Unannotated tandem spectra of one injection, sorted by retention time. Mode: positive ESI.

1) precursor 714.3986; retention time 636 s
Peak m/z  Abund %
97.072    5
107.088   5
203.103   4
255.144   9
256.129   5
257.153   5
259.129   7
273.146   6
285.185   12
297.186   17
315.198   100
316.199   33
317.204   5
331.194   12
349.201   6
366.230   15
367.236   7
371.172   4

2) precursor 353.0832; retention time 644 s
Peak m/z  Abund %
135.044   100
136.048   12
149.024   13
173.060   8
203.069   5
323.091   6
324.089   4

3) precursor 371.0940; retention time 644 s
Peak m/z  Abund %
100.902   5
117.071   5
135.043   22
149.024   100
150.026   8
151.038   9
157.065   10
171.046   5
173.063   8
187.075   7
189.055   8
201.070   9
247.068   6
252.178   5
253.161   5
278.101   5
305.124   5
305.302   5
307.071   6
323.089   12
335.142   5

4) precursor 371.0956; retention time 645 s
Peak m/z  Abund %
65.039    4
107.090   4
109.102   5
129.070   7
135.044   29
136.042   5
149.023   100
150.035   6
151.034   8
157.062   8
163.034   4
173.056   5
187.083   6
189.050   10
201.050   9
219.060   9
220.063   4
265.092   6
319.096   4
323.104   4
335.085   5
336.084   5

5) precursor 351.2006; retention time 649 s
Peak m/z  Abund %
71.050    7
127.111   9
135.044   100
137.058   11
143.049   6
149.024   12
157.063   15
171.081   9
175.075   11
177.097   8
189.087   13
191.106   6
201.092   6
203.096   6
211.113   8
215.110   5
217.126   9
227.143   6
229.124   32
297.183   6
315.189   6
323.096   5

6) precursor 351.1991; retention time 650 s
Peak m/z  Abund %
71.048    6
127.111   5
135.044   100
136.051   4
137.060   12
149.023   13
157.063   14
157.095   5
163.073   9
171.081   5
175.076   7
177.097   9
189.086   4
201.051   5
211.111   12
213.128   5
229.123   38
230.125   8
231.142   7
243.141   5
297.189   5
323.098   6

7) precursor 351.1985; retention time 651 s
Peak m/z  Abund %
71.048    6
81.070    6
131.084   6
135.043   100
137.062   9
149.024   9
157.065   15
161.056   5
171.077   9
173.059   6
175.075   10
177.092   12
189.089   13
201.062   5
203.108   7
211.109   9
213.135   6
217.123   8
227.141   8
229.123   26
297.181   5
323.097   8

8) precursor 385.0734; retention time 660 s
Peak m/z  Abund %
123.048   7
135.041   22
143.052   7
149.024   100
150.025   9
151.037   10
151.098   6
171.050   10
191.132   6
201.054   7
260.055   6
265.090   16
293.085   17
305.076   17
306.078   7
323.091   10
324.107   7
349.271   5
369.233   6

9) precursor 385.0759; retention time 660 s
Peak m/z  Abund %
135.046   19
136.045   6
143.043   10
149.023   100
151.036   9
164.059   6
171.047   16
172.048   6
173.055   6
201.053   20
215.038   7
247.076   7
265.095   11
293.082   16
305.077   9
305.149   6
319.036   6
319.076   7
320.067   5
323.090   11

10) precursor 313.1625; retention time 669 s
Peak m/z  Abund %
83.100    12
121.056   11
149.059   12
159.103   12
187.071   19
195.115   25
201.089   12
203.103   17
211.116   27
215.100   28
223.109   36
227.119   12
228.109   19
229.123   52
230.138   16
238.151   11
241.122   55
257.086   11
265.161   12
267.170   14
297.190   13
300.062   100

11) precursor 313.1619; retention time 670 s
Peak m/z  Abund %
97.063    27
135.066   16
149.062   14
171.126   17
189.095   20
199.107   14
201.089   26
203.109   18
211.101   19
217.123   16
223.109   27
227.109   21
229.125   69
229.171   18
233.150   15
241.129   16
251.182   14
255.200   15
257.153   22
269.184   14
269.221   16
300.057   100

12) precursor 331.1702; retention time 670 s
Peak m/z  Abund %
69.033    16
69.069    9
109.103   14
121.105   8
137.058   17
157.064   32
171.109   10
175.071   17
183.115   16
185.097   8
187.075   15
189.091   8
193.096   7
201.089   20
209.090   8
211.114   52
215.105   7
227.101   10
229.122   100
230.121   27
295.170   10
313.176   8

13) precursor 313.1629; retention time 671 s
Peak m/z  Abund %
79.054    16
129.070   16
137.055   22
157.062   17
161.055   19
181.121   18
195.116   29
199.113   21
201.084   19
211.107   30
211.166   20
213.093   29
223.106   16
225.092   16
228.110   16
229.127   95
239.107   19
241.125   24
265.157   21
283.052   15
300.062   100
301.072   15

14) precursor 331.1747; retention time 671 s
Peak m/z  Abund %
69.032    15
109.102   17
125.094   8
137.060   15
157.065   18
171.078   7
175.077   15
183.116   11
187.073   7
189.092   13
199.120   9
201.084   10
210.101   7
211.110   36
215.106   8
217.126   8
223.113   7
227.116   8
229.120   100
230.125   20
265.166   8
277.163   9

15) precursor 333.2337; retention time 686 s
Peak m/z  Abund %
67.057    16
137.058   37
143.082   15
157.063   57
161.067   17
172.098   16
177.087   30
178.095   16
181.111   21
189.091   25
196.118   15
207.103   20
211.113   24
213.122   24
229.124   83
230.132   19
255.136   17
286.268   15
287.250   100
288.240   28
298.195   19
331.266   17

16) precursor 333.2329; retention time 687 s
Peak m/z  Abund %
81.073    15
82.065    38
95.048    22
97.061    15
109.102   18
110.111   14
137.061   24
143.077   15
149.087   16
157.066   32
177.093   49
201.096   15
211.135   33
215.113   14
227.138   20
229.121   83
231.134   34
239.111   15
275.088   14
287.248   100
288.250   31
331.235   19

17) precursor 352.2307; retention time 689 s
Peak m/z  Abund %
69.076    10
109.098   8
135.044   100
136.053   7
149.024   26
157.084   6
163.088   10
171.076   6
177.097   12
189.090   12
191.107   19
201.095   9
215.112   7
217.120   8
225.124   6
229.129   11
231.141   6
243.137   45
244.148   10
257.149   6
261.150   9
299.200   20

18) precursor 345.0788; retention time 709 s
Peak m/z  Abund %
81.069    9
109.104   10
205.066   8
211.108   9
225.085   10
256.071   14
284.065   46
285.092   11
312.065   45
313.071   12
330.073   100
331.086   14

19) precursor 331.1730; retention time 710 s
Peak m/z  Abund %
69.069    19
81.071    14
109.101   55
123.117   17
139.113   46
175.075   19
187.077   28
201.092   22
211.113   20
225.091   22
227.108   19
229.125   23
235.113   23
239.106   100
240.115   18
265.156   30
271.166   21
277.159   26
283.171   18
295.173   55
296.176   17
313.183   57

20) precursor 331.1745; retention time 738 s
Peak m/z  Abund %
69.070    50
109.101   50
137.058   32
157.063   37
163.075   35
175.076   38
177.090   33
187.078   71
189.089   40
195.119   33
201.092   54
203.106   31
211.113   28
215.106   51
223.112   47
227.108   33
229.126   25
241.123   88
257.155   29
279.175   29
297.184   100
315.201   44

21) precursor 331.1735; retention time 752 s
Peak m/z  Abund %
67.055    23
69.070    41
81.071    13
83.086    17
109.101   100
187.076   17
201.092   13
205.082   14
211.107   15
217.087   16
219.100   14
227.105   16
229.122   24
231.098   19
241.122   14
245.120   13
247.099   22
249.111   16
257.118   21
263.134   17
275.130   33
313.176   26

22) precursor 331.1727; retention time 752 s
Peak m/z  Abund %
67.053    13
69.070    41
83.085    24
109.101   100
197.093   13
205.088   12
213.089   12
215.108   14
217.081   19
219.099   13
227.108   15
229.123   14
231.101   22
239.108   15
247.095   27
248.102   13
257.120   21
261.112   13
263.125   20
275.126   33
285.182   13
313.176   17

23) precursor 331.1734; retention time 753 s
Peak m/z  Abund %
67.054    12
69.070    47
81.069    13
83.086    23
109.101   100
187.074   17
205.086   12
211.108   16
215.107   12
217.085   16
227.103   15
229.120   25
231.101   19
239.109   13
245.114   14
247.095   25
248.105   13
257.121   17
261.114   14
263.128   21
275.127   28
313.180   24

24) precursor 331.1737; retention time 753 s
Peak m/z  Abund %
67.054    17
69.070    40
83.086    15
109.102   100
187.071   17
197.097   13
205.087   13
209.099   18
211.111   13
215.108   14
217.086   16
219.100   13
229.119   18
231.104   22
239.111   14
245.118   23
247.100   24
249.113   12
257.118   29
261.112   14
275.127   24
313.179   24

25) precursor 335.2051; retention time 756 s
Peak m/z  Abund %
69.068    30
109.098   22
123.117   10
129.070   11
137.061   21
157.065   100
163.077   20
171.080   16
175.074   34
177.092   62
185.100   11
187.076   42
189.088   33
191.109   16
193.087   21
199.109   10
201.093   15
215.107   22
217.122   16
231.140   17
243.135   20
299.203   12

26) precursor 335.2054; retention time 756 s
Peak m/z  Abund %
69.071    37
81.069    14
109.100   22
123.117   14
129.068   21
137.058   25
157.065   100
163.076   21
171.079   24
175.075   60
177.091   50
187.075   44
189.091   41
191.109   18
193.086   17
201.091   25
203.106   18
225.133   14
229.121   20
231.139   15
243.138   43
299.201   18

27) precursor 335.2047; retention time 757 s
Peak m/z  Abund %
69.069    37
109.100   19
137.060   17
157.064   100
158.070   14
159.076   13
163.073   13
171.080   26
175.077   39
177.092   46
187.081   21
189.089   46
191.105   24
193.086   17
201.090   12
203.109   12
215.109   19
217.115   14
225.128   14
229.125   17
243.140   26
299.201   29

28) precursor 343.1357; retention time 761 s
Peak m/z  Abund %
69.068    29
83.083    25
95.086    100
173.058   21
185.095   23
195.079   31
199.081   20
201.054   28
209.096   23
213.090   78
215.069   92
216.074   17
227.069   30
229.077   17
241.084   60
243.066   32
251.143   75
252.145   17
279.135   27
297.148   39
325.145   70
326.147   19

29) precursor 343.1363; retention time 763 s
Peak m/z  Abund %
69.070    37
83.085    28
95.086    100
173.060   32
185.095   38
187.073   35
195.082   22
199.083   18
201.055   29
209.095   22
213.052   31
213.088   80
214.091   18
215.069   82
227.071   33
241.086   40
243.062   46
251.143   82
279.135   53
297.151   42
325.143   91
326.146   22

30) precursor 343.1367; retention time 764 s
Peak m/z  Abund %
69.069    31
95.086    100
173.059   18
185.095   32
187.080   22
195.081   33
199.074   37
201.053   53
201.086   22
209.096   35
213.088   71
215.070   70
227.068   35
227.109   20
236.120   17
241.082   41
243.062   23
251.139   81
279.137   29
297.149   52
325.142   86
326.142   19

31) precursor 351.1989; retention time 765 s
Peak m/z  Abund %
69.069    78
109.100   100
131.084   24
145.102   24
149.060   28
159.114   23
177.091   70
187.111   20
191.106   78
203.105   68
203.138   25
205.123   27
213.162   21
217.124   48
221.116   59
229.122   21
231.135   23
235.136   46
259.170   46
277.176   33
287.200   20
333.206   23

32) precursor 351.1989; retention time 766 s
Peak m/z  Abund %
69.069    73
81.069    36
105.070   24
109.101   100
137.065   19
145.101   22
149.060   43
159.116   46
163.107   19
177.089   77
187.112   30
189.090   20
191.106   45
203.106   33
205.120   21
217.121   40
221.119   53
231.174   25
235.133   34
241.161   23
259.168   62
277.178   28

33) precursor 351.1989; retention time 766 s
Peak m/z  Abund %
69.070    100
81.069    22
107.084   29
109.100   94
149.060   54
157.103   22
159.113   36
163.105   27
175.076   22
177.090   81
191.107   58
203.106   78
213.126   32
213.159   27
217.125   32
221.117   52
229.120   24
235.132   41
241.154   29
259.169   55
277.177   24
287.203   25

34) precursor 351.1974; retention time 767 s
Peak m/z  Abund %
67.054    18
69.069    100
81.072    21
109.103   65
123.113   21
131.086   26
149.060   20
159.117   29
173.130   23
177.091   74
191.107   52
203.105   33
205.123   20
213.162   19
217.120   40
219.138   28
221.118   38
231.134   22
235.134   32
259.169   61
277.174   30
287.198   30

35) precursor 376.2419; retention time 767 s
Peak m/z  Abund %
209.126   45
292.207   68
293.182   94
302.189   100

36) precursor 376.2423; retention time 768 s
Peak m/z  Abund %
209.130   28
210.106   10
218.135   16
275.174   19
292.203   68
293.191   57
294.191   15
302.188   100
303.195   25
358.240   10
359.246   12
364.983   8

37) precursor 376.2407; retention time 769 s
Peak m/z  Abund %
125.074   5
209.128   42
210.125   5
218.127   12
219.112   8
274.189   11
275.178   9
292.199   76
293.187   71
294.181   10
302.185   100
303.189   27
304.175   5
358.247   23
359.258   5

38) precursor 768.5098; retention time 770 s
Peak m/z  Abund %
376.259   100
377.258   21
393.290   91
394.286   33
395.295   4

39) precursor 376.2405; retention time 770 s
Peak m/z  Abund %
126.055   5
208.142   6
209.130   37
210.117   7
218.128   11
219.108   9
275.175   15
292.203   66
293.191   55
294.188   17
302.188   100
303.189   19
358.251   18
359.257   4

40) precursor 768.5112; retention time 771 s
Peak m/z  Abund %
376.259   100
377.266   16
393.289   57
394.287   20

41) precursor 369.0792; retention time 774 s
Peak m/z  Abund %
115.054   11
135.044   100
136.047   5
143.051   20
145.064   5
149.026   9
159.044   5
161.056   6
173.060   69
174.059   6
185.059   6
187.036   12
199.037   12
217.052   19
218.047   5
267.065   9
293.075   6

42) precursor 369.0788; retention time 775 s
Peak m/z  Abund %
115.055   12
135.044   100
136.048   9
143.049   27
144.050   5
145.068   7
149.022   14
159.046   5
173.059   67
174.063   11
185.063   9
187.041   11
199.040   14
217.047   21
229.050   7
247.081   5
263.082   5
267.066   6
293.080   5

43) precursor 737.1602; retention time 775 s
Peak m/z  Abund %
135.044   25
185.061   4
203.072   6
217.049   57
218.051   8
229.050   9
247.060   100
248.063   11
267.067   6
307.089   6
351.087   27
352.094   5
369.101   7

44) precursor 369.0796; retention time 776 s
Peak m/z  Abund %
115.054   11
135.044   100
136.047   8
143.051   22
145.066   8
149.025   16
159.044   5
161.057   5
173.060   71
174.062   9
175.078   4
185.059   9
187.041   15
199.041   11
201.056   5
217.051   21
218.051   5
263.072   4
267.068   6
293.078   6

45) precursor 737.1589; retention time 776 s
Peak m/z  Abund %
135.045   24
173.062   5
203.072   9
217.049   53
218.050   8
229.050   10
247.060   100
248.061   16
267.064   5
351.084   20
352.092   4
369.089   7

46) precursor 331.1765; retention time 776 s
Peak m/z  Abund %
69.070    100
83.084    59
109.101   24
137.057   47
157.065   22
165.090   23
171.077   36
175.073   32
177.089   23
187.075   35
189.084   29
197.096   26
201.090   82
205.081   36
211.111   40
215.111   41
221.078   23
227.112   34
229.121   38
261.111   47
269.151   23
313.161   23

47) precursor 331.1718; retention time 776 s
Peak m/z  Abund %
69.070    100
83.084    33
109.100   33
157.063   40
163.072   23
171.082   31
175.069   32
187.074   22
189.088   23
197.093   31
201.090   74
205.082   23
209.098   28
211.109   30
213.090   23
221.084   23
227.104   28
229.116   27
241.126   24
261.109   39
269.152   23
297.188   33

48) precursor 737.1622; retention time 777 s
Peak m/z  Abund %
135.046   18
173.059   7
185.060   4
203.072   5
217.049   53
218.053   5
229.049   9
247.060   100
248.064   10
267.065   6
351.083   19
352.101   5
369.097   6

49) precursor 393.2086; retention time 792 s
Peak m/z  Abund %
83.047    9
95.050    28
99.079    7
119.085   15
123.114   8
133.100   16
149.118   7
173.133   10
175.154   17
176.150   9
191.145   45
201.127   33
202.134   8
203.146   9
219.140   29
220.138   13
237.143   9
251.161   9
255.153   15
297.169   26
376.260   100
377.264   25

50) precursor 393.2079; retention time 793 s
Peak m/z  Abund %
67.054    12
95.050    59
113.095   10
119.089   15
133.102   32
175.078   9
175.146   39
191.144   73
192.146   13
193.165   9
201.127   65
202.135   8
203.148   8
209.151   8
219.137   46
231.163   10
251.163   17
255.163   18
297.172   50
315.196   11
376.257   100
377.262   25

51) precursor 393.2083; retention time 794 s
Peak m/z  Abund %
67.051    13
83.049    13
95.050    67
119.086   37
133.102   40
173.134   22
175.151   29
176.149   12
185.127   9
191.145   71
192.149   17
201.126   58
202.130   11
219.138   68
237.151   10
251.165   12
255.157   10
297.172   57
298.167   13
315.188   14
376.261   100
377.266   17

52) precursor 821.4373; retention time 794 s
Peak m/z  Abund %
95.050    6
113.095   24
175.147   14
201.132   12
203.140   6
205.160   6
231.138   9
251.188   7
255.162   7
297.174   54
298.181   8
309.171   19
315.195   24
316.200   6
323.198   7
333.208   21
357.209   17
375.217   100
376.214   27
377.219   7
393.232   47
394.233   12

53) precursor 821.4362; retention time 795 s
Peak m/z  Abund %
113.095   19
175.145   11
201.127   11
203.151   5
297.177   38
298.182   9
309.170   18
315.191   22
315.261   6
316.198   8
323.198   5
333.205   23
334.195   5
357.206   13
358.203   8
375.216   100
376.222   25
393.228   42
394.234   11
411.247   8
412.241   5
413.186   6

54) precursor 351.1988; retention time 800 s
Peak m/z  Abund %
69.069    60
81.069    21
109.102   100
119.085   24
121.099   25
157.100   22
159.121   29
177.090   44
187.109   23
189.125   20
191.104   50
193.118   21
201.123   29
203.104   35
205.123   24
213.131   23
217.126   39
221.116   74
235.133   34
259.171   45
277.181   31
333.206   21

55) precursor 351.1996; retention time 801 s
Peak m/z  Abund %
69.069    95
109.102   100
119.085   29
145.100   31
149.059   39
159.115   47
163.111   33
173.130   25
177.093   32
187.109   26
191.107   68
199.113   24
201.130   25
201.160   26
203.109   57
205.123   53
217.122   38
221.119   69
235.132   50
241.162   28
259.168   84
277.177   44

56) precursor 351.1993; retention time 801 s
Peak m/z  Abund %
69.069    75
105.070   25
109.101   100
121.100   21
149.059   30
157.102   21
159.116   51
163.111   27
173.096   24
177.090   31
187.109   24
191.107   59
203.107   41
205.121   39
213.127   22
217.119   38
221.117   48
231.139   20
235.131   39
259.169   50
277.182   20
333.203   27

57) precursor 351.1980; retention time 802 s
Peak m/z  Abund %
69.070    58
109.101   100
145.101   28
157.102   17
159.118   20
171.115   16
173.102   17
177.089   30
187.111   19
191.107   74
201.125   17
203.106   34
205.123   34
213.129   22
217.121   30
221.117   50
231.131   23
235.137   36
241.158   25
259.170   32
269.189   19
277.178   21

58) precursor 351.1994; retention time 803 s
Peak m/z  Abund %
69.070    59
81.071    23
107.084   21
109.101   100
149.059   25
157.104   24
159.116   36
173.132   23
177.097   23
187.111   34
189.092   21
191.105   66
201.125   24
203.107   45
205.122   54
213.158   21
217.123   49
221.116   41
231.171   20
235.133   37
259.173   55
287.192   27

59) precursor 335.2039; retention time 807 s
Peak m/z  Abund %
69.070    50
81.069    26
109.098   19
137.058   28
157.065   100
163.074   34
171.080   31
175.075   68
176.078   14
177.093   41
187.076   35
189.090   63
201.094   24
211.113   21
215.105   16
217.122   44
225.130   21
229.119   21
231.137   16
243.138   53
273.183   75
299.201   22

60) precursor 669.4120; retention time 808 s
Peak m/z  Abund %
123.118   7
137.055   5
163.074   5
175.077   18
187.075   11
189.093   9
193.085   7
201.091   6
203.104   4
205.087   12
207.102   7
217.121   6
243.139   17
244.148   5
273.185   55
274.191   9
289.217   4
299.201   83
300.207   16
317.213   100
318.216   22
335.224   7

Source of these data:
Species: Eremophila elderi
MS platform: micrOTOF-Q II
Study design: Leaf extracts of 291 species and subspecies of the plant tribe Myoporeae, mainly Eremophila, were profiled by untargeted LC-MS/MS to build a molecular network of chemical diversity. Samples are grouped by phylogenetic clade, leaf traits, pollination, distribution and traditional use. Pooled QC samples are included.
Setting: eremean
Phylogenetic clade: h12
Material: leaf extract
Dataset: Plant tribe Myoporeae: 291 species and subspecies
